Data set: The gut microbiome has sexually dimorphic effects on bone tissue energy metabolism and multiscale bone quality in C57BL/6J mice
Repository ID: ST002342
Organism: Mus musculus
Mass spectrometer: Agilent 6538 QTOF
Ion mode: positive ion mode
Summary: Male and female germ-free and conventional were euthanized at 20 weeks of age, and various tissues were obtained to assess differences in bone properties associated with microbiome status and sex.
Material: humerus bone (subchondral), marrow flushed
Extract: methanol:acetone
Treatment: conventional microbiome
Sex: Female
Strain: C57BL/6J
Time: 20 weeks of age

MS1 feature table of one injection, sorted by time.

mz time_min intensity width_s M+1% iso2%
262.918 8.00 2.0e3 27 - -
206.885 8.00 1.5e3 14 - -
205.905 8.02 5.1e3 120 - -
113.935 8.02 4.1e3 18 - -
130.998 8.02 2.0e3 16 - -
191.072 8.02 1.8e3 29 - -
114.936 8.02 1.5e3 23 - -
178.884 8.07 2.8e3 11 - -
131.959 8.07 2.3e3 99 - -
413.261 8.07 1.8e3 18 - -
107.947 8.09 7.8e3 191 - -
498.604 8.09 4.1e3 8 - -
246.857 8.09 3.8e3 119 - -
248.893 8.09 3.0e3 83 - -
288.918 8.09 2.5e3 72 - -
111.965 8.09 1.9e3 72 - -
124.315 8.09 1.5e3 10 - -
141.953 8.11 7.4e3 46 - -
123.962 8.11 7.3e3 215 - -
217.103 8.11 3.9e3 14 - -
147.108 8.11 3.1e3 52 - -
124.291 8.11 1.3e3 11 - -
102.007 8.11 1.2e3 8 - -
174.143 8.13 1.6e3 10 - -
160.960 8.16 1.8e3 15 - -
124.202 8.16 1.6e3 37 - -
104.954 8.18 2.3e3 25 - -
149.935 8.20 2.3e3 76 - -
226.152 8.20 2.1e3 48 - -
108.957 8.25 6.4e3 57 - -
292.875 8.25 2.1e3 29 - -
178.884 8.25 2.1e3 26 - -
124.183 8.25 2.0e3 14 - -
126.965 8.27 6.9e3 8 - -
217.097 8.27 3.9e3 23 - -
513.610 8.27 3.5e3 8 - -
102.053 8.27 1.8e3 16 - -
124.334 8.27 1.3e3 12 - -
124.342 8.27 1.3e3 22 - -
115.956 8.29 6.4e3 27 - -
120.907 8.29 2.8e3 45 - -
124.175 8.29 1.7e3 8 - -
126.997 8.29 1.5e3 7 - -
220.875 8.32 2.7e3 18 - -
123.007 8.32 2.7e3 219 - -
126.097 8.32 1.7e3 11 - -
282.902 8.32 1.4e3 11 - -
160.982 8.34 4.3e3 120 - -
123.027 8.34 1.5e3 75 - -
112.987 8.34 1.4e3 16 - -
125.960 8.36 2.6e3 71 - -
334.841 8.36 1.4e3 12 - -
172.856 8.38 2.5e3 10 - -
174.143 8.41 2.4e3 26 - -
124.264 8.41 1.2e3 10 - -
115.960 8.43 5.5e3 16 - -
204.884 8.43 4.0e3 20 - -
193.928 8.43 1.9e3 30 - -
130.998 8.43 1.8e3 20 - -
220.880 8.43 1.7e3 18 - -
116.069 8.43 1.5e3 16 - -
179.904 8.43 1.4e3 10 - -
124.210 8.43 1.4e3 10 - -
527.951 8.45 3.1e3 5 73 -
324.886 8.45 1.5e3 26 - -
174.874 8.47 2.4e3 49 - -
194.932 8.47 1.7e3 15 - -
128.948 8.50 2.9e3 18 - -
197.891 8.50 2.2e3 48 - -
204.889 8.52 4.4e3 34 - -
221.874 8.52 1.2e3 8 - -
141.957 8.54 6.2e3 12 - -
111.943 8.54 6.0e3 56 - -
150.123 8.54 3.9e3 89 - -
116.973 8.56 2.0e3 12 - -
241.877 8.56 1.7e3 18 - -
1259.932 8.56 1.5e3 53 - -
124.222 8.56 1.3e3 8 - -
124.268 8.56 1.3e3 16 - -
108.957 8.59 6.1e3 142 - -
175.915 8.59 2.6e3 82 - -
139.117 8.59 2.1e3 57 - -
158.946 8.59 2.0e3 121 - -
104.954 8.59 1.9e3 35 - -
542.627 8.61 5.8e3 8 - -
128.956 8.61 3.3e3 11 - -
542.959 8.61 2.3e3 7 - -
158.959 8.61 1.9e3 38 - -
262.918 8.61 1.8e3 46 - -
120.078 8.63 1.8e3 14 - -
236.851 8.63 1.7e3 57 - -
166.128 8.68 2.7e3 147 - -
128.948 8.68 2.7e3 67 - -
112.939 8.68 1.9e3 38 - -
123.054 8.68 1.6e3 18 - -
272.873 8.68 1.5e3 38 - -
115.956 8.70 5.9e3 15 - -
141.953 8.70 5.8e3 26 - -
113.935 8.72 3.6e3 10 - -
226.948 8.72 2.4e3 74 - -
124.160 8.72 2.1e3 14 - -
130.998 8.72 1.9e3 19 - -
162.939 8.72 1.6e3 26 - -
130.155 8.75 2.2e3 65 - -
124.175 8.75 1.8e3 20 - -
126.965 8.77 7.2e3 23 - -
217.103 8.77 5.0e3 64 - -
126.997 8.77 1.7e3 37 - -
132.075 8.77 1.3e3 14 - -
124.287 8.77 1.3e3 14 - -
124.237 8.77 1.2e3 14 - -
557.299 8.79 3.2e3 8 76 -
295.147 8.79 2.3e3 82 - -
161.977 8.79 2.2e3 26 - -
174.874 8.79 1.6e3 7 - -
158.959 8.79 1.5e3 23 - -
124.361 8.79 9.2e2 10 - -
110.970 8.81 1.8e3 27 - -
172.861 8.84 2.2e3 94 - -
214.136 8.84 1.9e3 50 - -
133.964 8.84 1.4e3 10 - -
215.119 8.86 1.5e3 14 - -
193.923 8.88 2.0e3 14 - -
175.118 8.88 1.8e3 15 - -
170.087 8.88 1.2e3 11 - -
116.951 8.91 1.8e3 8 - -
200.852 8.91 1.6e3 19 - -
120.078 8.91 1.5e3 15 - -
217.097 8.93 4.1e3 10 - -
305.154 8.93 2.1e3 45 - -
245.095 8.93 1.2e3 12 - -
243.936 8.93 1.1e3 8 - -
571.976 8.97 4.1e3 8 - -
124.163 8.97 2.0e3 30 - -
110.956 9.02 1.9e3 10 - -
1559.907 9.02 1.3e3 25 - -
115.956 9.06 5.5e3 113 - -
113.935 9.06 3.8e3 19 - -
125.964 9.06 2.1e3 15 - -
226.152 9.06 1.7e3 20 - -
193.928 9.09 2.4e3 18 - -
197.891 9.09 2.2e3 20 - -
120.907 9.09 2.2e3 16 - -
159.965 9.09 2.1e3 72 - -
116.970 9.09 1.7e3 19 - -
272.873 9.09 1.2e3 8 - -
124.276 9.09 1.2e3 12 - -
124.198 9.11 1.2e3 7 - -
111.940 9.13 4.5e3 80 - -
213.886 9.13 2.1e3 34 - -
232.886 9.16 2.2e3 19 - -
586.986 9.16 1.9e3 10 - -
220.875 9.16 1.9e3 23 - -
124.222 9.16 1.2e3 15 - -
118.964 9.18 1.2e3 12 - -
141.953 9.20 5.1e3 53 - -
123.054 9.20 1.7e3 56 - -
124.175 9.20 1.5e3 75 - -
120.968 9.22 6.2e3 109 - -
137.106 9.22 5.6e3 155 - -
153.486 9.22 2.1e3 7 - -
161.981 9.22 1.9e3 8 - -
305.148 9.22 1.6e3 8 - -
124.237 9.22 1.1e3 12 - -
342.058 9.25 6.8e3 10 - -
128.960 9.25 4.6e3 16 - -
359.045 9.25 4.1e3 10 - -
296.062 9.25 3.8e3 11 - -
162.943 9.25 2.6e3 10 - -
102.088 9.25 2.2e3 22 - -
166.061 9.27 7.1e3 8 - -
281.092 9.27 6.5e3 8 - -
605.173 9.27 5.1e3 5 - -
237.987 9.27 2.3e3 7 - -
601.329 9.27 2.0e3 5 86 -
112.987 9.29 4.8e3 12 - -
152.901 9.29 2.8e3 123 - -
174.874 9.29 2.7e3 14 - -
124.160 9.29 2.1e3 8 - -
348.072 9.29 1.9e3 11 - -
124.202 9.29 1.1e3 11 - -
132.899 9.31 1.5e3 19 - -
123.027 9.31 1.2e3 8 - -
124.191 9.34 1.3e3 30 - -
130.155 9.36 2.1e3 48 - -
159.965 9.36 1.5e3 52 - -
285.271 9.36 1.5e3 10 - -
102.937 9.38 2.1e3 40 - -
120.903 9.38 1.6e3 10 - -
217.097 9.40 4.0e3 19 - -
226.152 9.40 2.3e3 10 - -
110.970 9.40 1.2e3 15 - -
114.088 9.40 1.2e3 49 - -
616.001 9.43 2.4e3 7 - -
305.148 9.43 2.1e3 11 - -
110.956 9.43 1.9e3 16 - -
139.117 9.43 1.7e3 15 - -
245.095 9.43 1.3e3 23 - -
204.884 9.45 3.2e3 65 - -
134.891 9.45 2.9e3 116 - -
213.886 9.45 2.3e3 112 - -
241.877 9.45 1.8e3 49 - -
160.947 9.45 1.7e3 26 - -
149.935 9.47 1.6e3 10 - -
133.964 9.47 1.2e3 12 - -
114.914 9.50 3.5e3 169 - -
124.225 9.50 1.3e3 10 - -
113.935 9.52 3.0e3 16 - -
116.947 9.52 2.1e3 27 - -
295.188 9.52 1.2e3 29 - -
120.078 9.54 1.5e3 19 - -
220.880 9.56 1.8e3 11 - -
220.932 9.56 1.8e3 67 - -
124.276 9.56 9.8e2 14 - -
193.923 9.59 2.0e3 35 - -
318.871 9.59 1.2e3 8 - -
200.852 9.61 1.8e3 50 - -
121.964 9.61 1.3e3 12 - -
241.882 9.63 2.8e3 16 - -
166.133 9.63 1.8e3 11 - -
111.965 9.63 1.7e3 76 - -
121.086 9.65 1.8e3 25 - -
220.860 9.65 1.6e3 38 - -
118.907 9.68 4.2e3 44 - -
175.118 9.68 1.4e3 29 - -
288.918 9.72 2.3e3 52 - -
226.152 9.72 1.7e3 23 - -
102.088 9.72 1.5e3 29 - -
305.154 9.75 2.0e3 76 - -
110.974 9.75 1.4e3 12 - -
123.027 9.75 1.2e3 35 - -
353.263 9.75 1.1e3 29 - -
116.970 9.77 1.4e3 15 - -
132.099 9.79 1.6e3 27 - -
124.229 9.81 1.1e3 22 - -
102.053 9.81 1.0e3 7 - -
217.097 9.84 4.4e3 10 - -
172.856 9.84 2.3e3 30 - -
134.891 9.84 2.3e3 49 - -
120.907 9.84 1.7e3 22 - -
272.873 9.84 1.5e3 16 - -
132.063 9.84 1.4e3 7 - -
132.075 9.84 1.4e3 25 - -
245.095 9.86 1.5e3 11 - -
193.928 9.88 1.7e3 20 - -
116.951 9.88 1.3e3 11 - -
141.933 9.90 2.3e3 37 - -
100.939 9.90 2.0e3 14 - -
280.084 9.90 1.8e3 12 - -
116.102 9.90 1.1e3 8 - -
324.886 9.93 1.2e3 46 - -
104.954 9.93 9.0e2 12 - -
134.887 9.97 1.9e3 11 - -
100.932 10.00 2.2e3 8 - -
174.143 10.00 2.1e3 65 - -
125.964 10.02 9.4e2 12 - -
120.078 10.04 1.8e3 69 - -
241.877 10.06 1.6e3 29 - -
100.928 10.09 2.7e3 56 - -
124.222 10.09 9.4e2 18 - -
164.925 10.13 2.2e3 38 - -
121.086 10.13 2.1e3 44 - -
131.959 10.13 1.3e3 8 - -
149.935 10.13 1.2e3 26 - -
102.937 10.15 1.7e3 11 - -
139.100 10.15 1.7e3 15 - -
132.063 10.15 1.5e3 16 - -
158.972 10.15 1.4e3 20 - -
124.284 10.15 1.0e3 20 - -
158.946 10.18 1.8e3 45 - -
102.127 10.22 2.8e3 94 - -
172.861 10.22 1.8e3 16 - -
161.977 10.24 1.9e3 10 - -
285.276 10.24 1.5e3 16 - -
124.210 10.24 8.8e2 15 - -
128.948 10.27 1.8e3 54 - -
295.188 10.27 1.7e3 114 - -
157.891 10.27 1.5e3 10 - -
193.928 10.29 2.4e3 16 - -
231.900 10.31 2.9e3 15 - -
130.155 10.31 2.1e3 34 - -
161.981 10.34 1.6e3 7 - -
110.970 10.34 1.4e3 15 - -
197.891 10.34 1.3e3 8 - -
226.152 10.36 1.4e3 16 - -
124.295 10.36 9.1e2 8 - -
164.929 10.38 1.4e3 15 - -
245.095 10.38 1.3e3 16 - -
124.175 10.38 1.2e3 12 - -
217.103 10.40 4.4e3 53 - -
120.964 10.40 4.4e3 23 - -
111.940 10.40 4.0e3 25 - -
130.998 10.40 2.0e3 74 - -
194.932 10.40 1.4e3 40 - -
113.935 10.43 2.3e3 22 - -
132.099 10.43 1.4e3 20 - -
122.141 10.45 1.0e3 41 - -
116.947 10.47 1.5e3 27 - -
139.117 10.47 9.9e2 15 - -
262.918 10.49 1.9e3 121 - -
200.852 10.49 1.5e3 31 - -
132.899 10.49 1.1e3 35 - -
149.935 10.49 9.2e2 10 - -
217.097 10.52 4.4e3 10 - -
102.937 10.52 1.8e3 16 - -
236.851 10.52 1.8e3 76 - -
243.936 10.52 1.5e3 50 - -
116.928 10.52 1.1e3 14 - -
104.954 10.52 1.1e3 10 - -
102.088 10.54 1.4e3 10 - -
175.118 10.54 1.1e3 8 - -
111.943 10.56 3.7e3 25 - -
124.163 10.56 1.3e3 11 - -
109.073 10.56 1.1e3 8 - -
318.871 10.56 1.0e3 7 - -
156.887 10.59 8.2e3 230 - -
241.882 10.59 1.8e3 23 - -
193.972 10.61 1.1e3 12 - -
231.905 10.63 3.8e3 163 - -
215.119 10.65 1.6e3 16 - -
140.915 10.68 2.3e3 18 - -
139.104 10.68 2.3e3 48 - -
214.136 10.68 2.2e3 23 - -
126.997 10.68 2.1e3 178 - -
172.861 10.68 1.6e3 26 - -
116.951 10.72 1.5e3 18 - -
118.964 10.72 7.7e2 8 - -
178.884 10.74 1.2e3 12 - -
110.941 10.77 3.0e3 68 - -
241.877 10.77 2.0e3 86 - -
161.977 10.79 1.9e3 37 - -
116.970 10.79 1.2e3 27 - -
305.154 10.84 2.3e3 42 - -
220.932 10.84 1.5e3 14 - -
198.125 10.84 1.4e3 23 - -
124.163 10.84 1.4e3 18 - -
124.202 10.84 9.5e2 11 - -
126.089 10.86 1.2e3 40 - -
122.080 10.86 1.2e3 12 - -
324.886 10.88 1.3e3 5 - -
111.940 10.90 3.2e3 79 - -
256.902 10.90 2.0e3 214 - -
139.100 10.90 1.7e3 16 - -
193.923 10.90 1.4e3 31 - -
193.928 10.93 1.5e3 30 - -
102.937 10.93 1.3e3 11 - -
381.291 10.93 8.2e2 23 - -
1559.909 10.95 1.6e3 350 - -
236.851 10.97 1.3e3 26 - -
124.175 10.97 1.1e3 49 - -
226.173 10.97 9.1e2 7 - -
134.891 10.99 2.1e3 20 - -
157.886 10.99 1.5e3 25 - -
126.961 11.02 3.1e3 40 - -
226.152 11.02 1.6e3 31 - -
353.263 11.04 1.8e3 76 - -
204.884 11.06 2.1e3 35 - -
285.271 11.06 1.4e3 19 - -
220.880 11.08 1.7e3 33 - -
100.939 11.08 1.6e3 10 - -
217.097 11.11 4.2e3 11 - -
110.956 11.11 1.5e3 5 - -
297.164 11.11 1.1e3 10 - -
124.268 11.11 7.3e2 12 - -
185.095 11.13 1.9e3 15 - -
113.939 11.13 1.8e3 30 - -
111.965 11.13 1.1e3 15 - -
141.957 11.15 2.9e3 10 - -
215.083 11.15 1.2e3 12 - -
116.947 11.15 1.2e3 10 - -
179.904 11.15 1.2e3 20 - -
124.284 11.15 8.8e2 10 - -
115.956 11.18 3.4e3 101 - -
170.069 11.18 1.8e3 11 - -
161.101 11.18 1.5e3 5 - -
324.886 11.18 9.6e2 14 - -
175.118 11.20 1.4e3 14 - -
108.957 11.22 4.6e3 90 - -
215.119 11.22 1.7e3 45 - -
200.852 11.22 1.6e3 25 - -
125.960 11.22 1.4e3 87 - -
158.946 11.24 1.7e3 22 - -
353.256 11.24 1.4e3 12 - -
126.089 11.24 1.3e3 31 - -
172.861 11.29 1.5e3 50 - -
1243.961 11.29 1.1e3 10 - -
102.940 11.33 1.4e3 14 - -
121.086 11.36 2.1e3 52 - -
193.923 11.36 1.9e3 10 - -
139.117 11.38 1.2e3 20 - -
236.851 11.40 1.4e3 75 - -
215.083 11.40 1.1e3 5 - -
132.099 11.40 1.0e3 23 - -
214.838 11.40 1.0e3 14 - -
246.857 11.40 1.0e3 11 - -
126.965 11.43 2.6e3 14 - -
128.960 11.43 2.0e3 7 - -
130.155 11.43 1.5e3 41 - -
139.100 11.47 1.7e3 40 - -
102.937 11.47 1.5e3 15 - -
